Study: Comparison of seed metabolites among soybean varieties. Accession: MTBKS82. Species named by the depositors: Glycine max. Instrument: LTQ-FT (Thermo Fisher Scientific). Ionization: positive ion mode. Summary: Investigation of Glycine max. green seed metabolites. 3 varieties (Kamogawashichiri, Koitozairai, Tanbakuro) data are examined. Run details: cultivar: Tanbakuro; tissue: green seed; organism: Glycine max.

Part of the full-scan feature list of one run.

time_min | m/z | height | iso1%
33.52 | 738.547 | 1.4e3 | -
33.52 | 1124.714 | 1.4e3 | -
33.56 | 1119.644 | 1.5e3 | -
33.56 | 1104.710 | 1.3e3 | -
33.56 | 235.185 | 1.2e3 | -
33.56 | 738.454 | 1.2e3 | -
33.56 | 378.051 | 1.0e3 | -
33.56 | 625.303 | 1.0e3 | -
33.60 | 378.016 | 2.1e3 | -
33.60 | 1101.785 | 1.8e3 | -
33.64 | 321.112 | 4.0e3 | -
33.64 | 609.319 | 1.1e3 | -
33.69 | 1042.557 | 5.1e3 | -
33.69 | 1056.574 | 4.6e3 | 61
33.69 | 694.369 | 2.6e3 | -
33.69 | 1101.614 | 2.2e3 | -
33.69 | 863.515 | 1.8e3 | -
33.69 | 694.436 | 1.1e3 | -
33.74 | 379.039 | 4.5e3 | 23
33.74 | 1040.108 | 4.2e3 | 250
33.74 | 677.344 | 4.1e3 | -
33.74 | 1039.341 | 3.9e3 | 104
33.74 | 907.505 | 3.6e3 | -
33.74 | 519.766 | 3.0e3 | 33
33.74 | 1040.139 | 2.8e3 | 129
33.74 | 1039.312 | 2.7e3 | 148
33.74 | 731.473 | 2.0e3 | -
33.74 | 893.464 | 1.9e3 | -
33.74 | 1039.841 | 1.8e3 | 155
33.74 | 659.334 | 1.7e3 | -
33.74 | 266.236 | 1.1e3 | -
33.74 | 235.169 | 1.1e3 | -
33.74 | 780.568 | 8.7e2 | -
33.78 | 515.322 | 4.3e3 | -
33.78 | 1047.558 | 3.5e3 | 90
33.78 | 519.732 | 3.0e3 | 57
33.78 | 567.405 | 2.6e3 | -
33.78 | 519.779 | 2.4e3 | 72
33.78 | 1040.975 | 2.2e3 | 152
33.78 | 1040.282 | 2.1e3 | -
